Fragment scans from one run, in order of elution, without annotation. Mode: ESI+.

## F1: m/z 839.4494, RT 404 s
89.059[5] | 135.115[4] | 149.098[4] | 172.121[4] | 173.130[5] |
227.196[5] | 240.178[4] | 243.145[4] | 247.204[10] | 255.214[5] |
419.298[6] | 445.067[5] | 477.339[4] | 479.315[4] | 538.359[4] |
539.334[14] | 540.346[6] | 597.373[6] | 599.357[7] | 600.348[7] |
628.041[4] | 657.371[4] | 659.377[6] | 660.383[5] | 719.383[6] |
720.402[5] | 777.451[6] | 779.416[20] | 780.400[5] | 780.424[6] |
798.093[4] | 832.220[4] | 835.549[4] | 836.442[6] | 837.463[29] |
839.441[100]

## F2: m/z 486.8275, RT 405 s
87.043[5] | 89.062[6] | 95.089[5] | 99.086[4] | 121.098[5] |
122.103[3] | 123.116[5] | 133.084[6] | 144.077[4] | 166.087[4] |
170.110[3] | 188.100[4] | 211.207[4] | 228.176[3] | 229.139[3] |
233.232[7] | 255.230[100] | 256.232[21] | 257.240[7] | 276.158[3] |
293.218[5] | 293.252[3] | 307.314[4] | 308.231[3] | 310.192[3] |
353.254[3] | 364.204[3] | 413.213[3] | 413.252[13] | 415.275[4] |
456.326[3] | 469.335[3] | 478.310[13] | 478.831[4] | 485.088[4] |
485.271[77]

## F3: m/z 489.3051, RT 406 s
85.102[3] | 89.058[5] | 97.101[2] | 116.036[2] | 123.114[2] |
130.083[2] | 132.075[2] | 177.115[3] | 188.103[2] | 191.187[2] |
211.204[6] | 222.142[2] | 227.196[17] | 233.224[5] | 239.159[2] |
254.150[3] | 255.230[61] | 256.235[10] | 293.251[4] | 294.256[2] |
351.295[2] | 353.276[3] | 413.247[2] | 413.294[6] | 415.259[2] |
453.522[2] | 478.311[7] | 478.810[3] | 482.269[2] | 486.271[6] |
486.674[2] | 486.831[2] | 487.280[3] | 487.359[20] | 487.434[2] |
489.305[100]

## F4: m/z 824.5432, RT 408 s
256.238[2] | 257.239[1] | 820.591[1] | 821.589[1] | 824.544[100]

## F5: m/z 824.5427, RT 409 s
255.231[3] | 256.233[2] | 595.328[2] | 820.594[2] | 824.542[100]

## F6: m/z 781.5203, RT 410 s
779.514[100] | 781.519[11]

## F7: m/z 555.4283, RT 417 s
89.059[2] | 133.086[4] | 255.232[100] | 256.235[20] | 537.400[18] |
538.408[7] | 553.332[5] | 555.430[11]

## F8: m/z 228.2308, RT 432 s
84.078[8] | 132.957[7] | 205.958[11] | 211.124[14] | 214.125[13] |
228.234[100]

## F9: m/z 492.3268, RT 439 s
81.071[6] | 95.084[7] | 109.102[7] | 133.087[19] | 134.086[8] |
171.131[11] | 173.130[5] | 177.114[7] | 178.114[7] | 217.184[8] |
222.141[6] | 232.131[8] | 237.227[7] | 239.239[8] | 256.242[6] |
283.175[6] | 283.261[100] | 284.268[13] | 339.405[9] | 357.176[5] |
362.210[7] | 371.316[7] | 375.238[5] | 428.348[6] | 441.295[8] |
456.263[7] | 465.370[5] | 473.190[5] | 481.259[5] | 490.307[8]

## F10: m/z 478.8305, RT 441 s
87.044[4] | 89.059[13] | 97.098[3] | 98.985[8] | 123.115[2] |
133.084[27] | 145.098[3] | 155.095[3] | 161.113[2] | 166.072[3] |
175.098[2] | 177.110[7] | 196.961[3] | 199.159[2] | 203.127[3] |
205.207[3] | 235.851[3] | 239.238[4] | 241.062[3] | 257.165[3] |
261.092[3] | 267.800[3] | 283.263[100] | 284.227[3] | 284.266[12] |
284.793[3] | 285.852[2] | 329.222[3] | 351.203[2] | 381.357[3] |
390.415[3] | 393.657[3] | 421.248[3] | 437.105[3] | 454.504[3]

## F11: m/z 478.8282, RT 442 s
81.031[4] | 85.098[3] | 87.042[3] | 95.089[13] | 96.088[3] |
98.969[3] | 107.083[4] | 109.098[4] | 131.071[3] | 133.084[6] |
134.999[3] | 199.126[3] | 199.178[4] | 221.135[10] | 232.130[5] |
236.899[3] | 239.236[11] | 246.234[3] | 255.232[5] | 276.154[4] |
283.263[100] | 284.265[9] | 301.202[3] | 302.192[4] | 307.221[3] |
357.179[3] | 371.317[4] | 377.227[5] | 415.256[3] | 468.171[3] |
478.827[3]

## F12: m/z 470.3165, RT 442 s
85.099[5] | 89.061[5] | 97.101[5] | 117.094[9] | 127.145[4] |
133.084[19] | 154.002[6] | 171.064[6] | 177.162[4] | 186.081[5] |
188.105[6] | 195.174[4] | 197.040[5] | 198.094[4] | 213.979[5] |
220.220[8] | 221.118[5] | 239.247[5] | 240.240[4] | 273.266[4] |
283.265[100] | 284.266[32] | 300.189[4] | 333.197[4] | 351.209[5] |
351.829[4] | 352.211[6] | 365.301[4] | 386.794[6] | 397.260[7] |
407.299[5] | 419.061[4] | 425.332[5] | 467.323[7] | 467.547[4] |
468.329[5]

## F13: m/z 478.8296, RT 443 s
85.089[17] | 87.042[32] | 89.061[34] | 98.983[15] | 113.057[15] |
133.084[24] | 146.105[17] | 165.097[17] | 171.137[14] | 177.111[15] |
188.099[12] | 228.217[12] | 239.244[25] | 255.227[100] | 266.172[21] |
276.933[14] | 283.262[95] | 284.262[60] | 299.058[15] | 325.279[12] |
329.232[22] | 350.887[12] | 377.213[17] | 391.262[21] | 436.976[15] |
459.362[15] | 470.844[17]

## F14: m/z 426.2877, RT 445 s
93.069[89] | 99.115[58] | 132.074[83] | 133.084[56] | 166.088[64] |
175.148[50] | 191.178[81] | 220.177[100] | 228.024[61] | 230.170[69] |
256.033[75] | 284.260[44] | 293.783[94] | 309.189[47] | 312.353[100] |
379.293[72] | 410.437[58]

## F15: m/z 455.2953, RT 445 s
179.177[6] | 183.116[5] | 231.130[5] | 243.208[9] | 257.235[7] |
261.215[5] | 283.269[8] | 287.272[6] | 372.334[6] | 380.172[6] |
393.820[7] | 414.231[7] | 423.150[7] | 455.295[100]

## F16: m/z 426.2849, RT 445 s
83.085[77] | 85.026[61] | 89.059[52] | 95.059[57] | 109.104[100] |
133.089[68] | 137.102[52] | 159.116[48] | 171.139[41] | 180.912[41] |
232.925[43] | 257.124[55] | 283.261[48] | 284.268[45] | 299.053[43] |
322.319[93] | 323.324[73] | 327.196[64] | 333.197[50] | 375.021[55] |
379.321[52] | 418.839[50] | 424.356[41]

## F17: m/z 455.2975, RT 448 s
98.983[14] | 143.107[6] | 203.937[5] | 285.806[6] | 293.138[6] |
423.426[10] | 455.297[100]

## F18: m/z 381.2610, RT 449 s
100.075[7] | 113.130[6] | 118.086[7] | 136.124[10] | 149.038[9] |
205.104[8] | 281.291[6] | 290.828[5] | 378.706[6] | 381.265[100]

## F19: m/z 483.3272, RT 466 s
87.043[11] | 185.064[8] | 205.187[10] | 214.876[8] | 294.155[8] |
299.270[8] | 305.256[5] | 313.272[5] | 326.985[7] | 347.158[7] |
369.039[5] | 371.013[10] | 410.087[14] | 420.375[5] | 439.111[6] |
440.505[7] | 444.115[5] | 448.239[7] | 480.911[5] | 481.249[6] |
481.349[74] | 483.333[100]

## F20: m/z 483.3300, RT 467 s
87.043[5] | 89.061[5] | 102.063[7] | 103.924[4] | 145.087[4] |
149.129[6] | 190.899[5] | 199.096[6] | 220.213[8] | 316.154[6] |
341.313[5] | 347.167[8] | 352.191[6] | 372.254[7] | 376.978[5] |
407.198[4] | 424.109[8] | 466.384[7] | 467.348[4] | 480.280[4] |
481.266[6] | 481.307[14] | 481.351[100] | 481.572[4] | 483.327[63]

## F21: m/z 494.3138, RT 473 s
89.058[19] | 96.085[4] | 98.982[7] | 124.078[5] | 133.086[17] |
137.160[6] | 156.947[3] | 157.061[4] | 177.110[13] | 178.113[3] |
199.171[12] | 200.035[5] | 227.205[6] | 266.176[4] | 267.191[3] |
267.259[4] | 279.810[4] | 283.184[7] | 297.279[6] | 299.286[3] |
311.293[100] | 312.303[6] | 327.199[5] | 335.766[5] | 379.255[5] |
391.979[4] | 413.226[5] | 425.289[5] | 426.290[5] | 439.260[3] |
441.236[3] | 465.379[3] | 472.315[5] | 475.359[3] | 492.548[4] |
494.315[10]

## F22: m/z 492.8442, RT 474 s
81.030[4] | 85.102[3] | 89.061[6] | 117.086[4] | 124.077[5] |
133.087[25] | 134.086[4] | 143.111[4] | 164.108[3] | 171.139[3] |
173.142[3] | 177.114[14] | 200.088[3] | 210.118[3] | 221.129[4] |
222.149[3] | 224.193[4] | 237.139[4] | 239.156[4] | 243.142[3] |
250.973[3] | 257.101[3] | 267.272[5] | 273.202[4] | 291.297[3] |
311.227[3] | 311.293[100] | 312.298[21] | 351.203[4] | 363.172[4] |
397.241[3] | 415.254[3]

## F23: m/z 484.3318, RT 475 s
81.030[4] | 87.041[4] | 89.057[6] | 97.100[8] | 99.097[5] |
119.079[4] | 123.117[9] | 124.123[7] | 125.133[4] | 134.088[5] |
137.141[5] | 144.074[12] | 147.056[5] | 161.135[6] | 166.082[6] |
177.107[5] | 247.295[4] | 254.143[7] | 267.268[5] | 268.274[6] |
289.251[6] | 311.177[6] | 311.295[100] | 312.298[32] | 318.197[7] |
333.164[5] | 348.331[6] | 355.328[5] | 387.247[6] | 393.352[5] |
413.286[5] | 427.267[6] | 441.283[10] | 469.322[5] | 481.297[7] |
481.354[11]

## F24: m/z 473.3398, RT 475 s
88.076[4] | 89.058[24] | 95.081[4] | 98.985[9] | 109.103[4] |
117.092[5] | 133.084[20] | 137.131[4] | 149.136[4] | 153.167[3] |
155.093[7] | 159.103[3] | 174.140[3] | 177.111[17] | 199.128[6] |
221.142[5] | 227.207[5] | 250.259[4] | 268.277[4] | 305.093[4] |
309.193[3] | 311.258[5] | 311.297[100] | 312.299[24] | 313.288[3] |
324.321[3] | 328.216[3] | 350.759[4] | 355.312[3] | 417.316[3] |
441.270[3] | 457.318[4] | 458.401[4] | 470.360[6] | 470.841[3] |
471.326[15]

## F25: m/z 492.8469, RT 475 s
83.086[5] | 87.040[6] | 89.058[34] | 131.069[6] | 133.083[15] |
146.093[10] | 161.115[4] | 165.947[3] | 167.154[5] | 177.109[23] |
229.040[4] | 237.140[4] | 243.296[6] | 267.274[4] | 311.295[100] |
312.298[11] | 331.136[3] | 339.288[4] | 380.152[5] | 433.327[6] |
435.239[3] | 439.269[3] | 476.368[4] | 492.842[4]

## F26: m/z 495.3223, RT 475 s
83.081[1] | 85.101[1] | 87.043[3] | 89.059[3] | 95.087[2] |
98.984[3] | 133.087[6] | 143.111[1] | 149.131[1] | 171.136[1] |
174.128[1] | 177.112[2] | 178.050[1] | 199.123[1] | 218.023[1] |
221.139[3] | 254.153[1] | 267.266[2] | 274.220[1] | 311.293[29] |
312.251[1] | 312.295[5] | 313.305[1] | 334.840[1] | 353.226[1] |
390.262[1] | 425.241[1] | 487.565[1] | 493.205[1] | 493.254[2] |
493.339[1] | 495.323[100]

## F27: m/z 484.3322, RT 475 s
81.069[8] | 83.084[7] | 89.055[6] | 99.115[4] | 101.095[4] |
109.096[4] | 115.106[11] | 117.091[8] | 121.065[3] | 133.084[12] |
163.151[5] | 166.092[3] | 177.120[8] | 200.121[4] | 255.146[4] |
267.263[6] | 276.158[5] | 283.168[4] | 285.171[4] | 311.235[4] |
311.293[100] | 312.297[20] | 313.301[6] | 318.380[5] | 321.239[5] |
343.243[4] | 351.196[7] | 351.704[4] | 364.335[3] | 371.223[5] |
409.399[6] | 429.204[5] | 464.405[6] | 481.344[7] | 482.360[4]

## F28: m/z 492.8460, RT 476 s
89.057[12] | 98.987[10] | 107.068[9] | 113.130[10] | 133.094[15] |
175.147[18] | 177.116[15] | 189.156[6] | 233.814[7] | 253.097[8] |
255.231[11] | 265.172[11] | 267.273[6] | 275.163[6] | 278.807[11] |
291.214[9] | 311.291[100] | 312.303[7] | 337.350[10] | 353.209[9] |
355.305[9] | 371.246[10] | 436.265[7] | 437.227[6] | 489.401[7]

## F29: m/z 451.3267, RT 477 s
89.061[32] | 95.084[17] | 98.984[11] | 99.078[13] | 116.995[7] |
133.082[32] | 178.113[11] | 184.177[15] | 193.122[8] | 221.139[6] |
221.961[12] | 240.151[8] | 255.223[7] | 270.228[7] | 303.132[6] |
311.293[100] | 312.299[26] | 313.296[9] | 315.297[6] | 316.265[6] |
371.234[12] | 411.170[5] | 418.996[7] | 433.341[6] | 437.202[7] |
449.331[14]

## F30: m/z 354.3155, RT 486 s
75.024[7] | 77.006[20] | 80.983[7] | 93.035[6] | 95.015[8] |
101.045[6] | 113.026[7] | 113.074[12] | 127.092[5] | 131.089[16] |
147.083[6] | 165.094[6] | 167.180[12] | 170.115[7] | 250.991[8] |
267.271[7] | 290.298[5] | 295.291[9] | 297.177[8] | 309.907[8] |
313.288[33] | 313.339[6] | 314.296[14] | 325.334[7] | 329.265[7] |
331.302[100] | 332.302[17] | 333.306[16] | 337.250[7] | 338.344[17] |
339.161[5] | 339.416[8] | 349.312[6] | 349.368[9] | 354.315[25]

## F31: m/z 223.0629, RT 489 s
135.049[21] | 137.962[40] | 149.129[19] | 151.024[17] | 160.948[21] |
162.973[20] | 165.053[19] | 165.086[14] | 190.026[24] | 194.993[14] |
200.970[56] | 205.158[18] | 205.190[25] | 207.017[12] | 207.034[21] |
209.009[59] | 223.063[100]

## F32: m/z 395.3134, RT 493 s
87.041[9] | 137.130[9] | 147.116[11] | 151.148[5] | 173.133[10] |
233.853[7] | 234.272[5] | 349.307[7] | 375.262[11] | 392.736[9] |
393.212[16] | 393.319[20] | 395.312[100]

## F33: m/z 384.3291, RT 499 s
97.948[4] | 145.054[5] | 203.131[9] | 205.191[3] | 223.129[4] |
245.966[3] | 263.094[3] | 265.179[4] | 266.067[2] | 277.185[4] |
321.317[4] | 338.341[15] | 339.357[4] | 341.183[3] | 344.322[3] |
382.002[3] | 382.336[3] | 384.329[100]

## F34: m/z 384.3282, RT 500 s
85.098[3] | 149.132[4] | 203.133[4] | 223.202[3] | 225.019[3] |
304.307[3] | 321.314[2] | 326.155[3] | 329.292[2] | 338.341[14] |
339.342[4] | 340.344[3] | 342.794[3] | 360.997[4] | 369.079[5] |
377.351[3] | 382.329[10] | 382.411[3] | 384.330[100]

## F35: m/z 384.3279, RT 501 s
97.101[8] | 114.082[7] | 123.079[7] | 171.062[6] | 196.204[8] |
205.191[9] | 241.241[8] | 336.364[7] | 338.150[11] | 338.341[43] |
339.343[11] | 340.048[5] | 341.200[16] | 360.022[9] | 382.397[8] |
384.328[100]

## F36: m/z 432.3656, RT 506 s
98.983[100] | 116.995[10] | 151.076[5] | 164.088[8] | 191.119[5] |
196.973[5] | 197.014[9] | 198.015[4] | 213.002[4] | 214.987[4] |
231.981[4] | 232.994[4] | 244.836[4] | 267.175[9] | 301.197[4] |
311.298[5] | 312.294[3] | 327.061[3] | 339.175[4] | 415.223[6] |
430.230[3] | 430.316[3] | 430.377[9] | 430.753[4]

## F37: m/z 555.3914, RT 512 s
87.047[4] | 117.092[3] | 122.951[3] | 143.070[3] | 145.080[3] |
175.135[3] | 177.105[3] | 205.101[3] | 205.174[3] | 209.150[4] |
220.155[4] | 228.999[3] | 255.235[3] | 256.123[3] | 260.136[3] |
265.142[4] | 280.257[6] | 280.276[6] | 281.045[3] | 281.273[3] |
282.276[3] | 284.286[3] | 296.215[6] | 310.306[4] | 317.215[3] |
320.272[4] | 324.280[3] | 403.822[3] | 509.187[3] | 535.257[5] |
552.361[3] | 552.526[4] | 553.353[13] | 553.404[8] | 553.635[4] |
555.386[100]

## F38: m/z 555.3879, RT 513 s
79.054[9] | 87.046[9] | 95.084[6] | 98.984[7] | 104.890[9] |
115.075[7] | 117.093[12] | 128.063[7] | 151.147[8] | 160.119[11] |
201.165[12] | 204.158[9] | 209.129[8] | 233.172[6] | 241.121[10] |
268.215[7] | 272.216[10] | 273.176[8] | 281.066[10] | 290.232[8] |
297.291[7] | 299.304[8] | 309.706[7] | 313.265[9] | 326.030[9] |
405.316[6] | 430.335[6] | 441.343[7] | 486.390[9] | 494.269[6] |
510.445[8] | 522.451[7] | 536.099[6] | 553.360[16] | 553.418[8] |
555.392[100]

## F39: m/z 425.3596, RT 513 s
87.045[5] | 143.067[5] | 168.132[5] | 206.101[6] | 275.263[5] |
328.161[5] | 338.247[7] | 383.273[8] | 423.377[5] | 425.358[100]

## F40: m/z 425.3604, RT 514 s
144.086[5] | 165.092[8] | 180.103[5] | 215.007[6] | 327.025[6] |
343.658[6] | 405.369[4] | 422.350[4] | 423.163[4] | 423.287[4] |
425.358[100]

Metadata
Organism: Homo sapiens
Instrument: maXis
Study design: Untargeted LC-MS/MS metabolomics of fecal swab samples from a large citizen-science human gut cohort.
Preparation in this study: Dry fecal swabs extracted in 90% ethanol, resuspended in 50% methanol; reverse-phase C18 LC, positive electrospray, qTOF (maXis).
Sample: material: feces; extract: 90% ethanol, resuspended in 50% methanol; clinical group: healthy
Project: AmericanGut3K dataset
Accession: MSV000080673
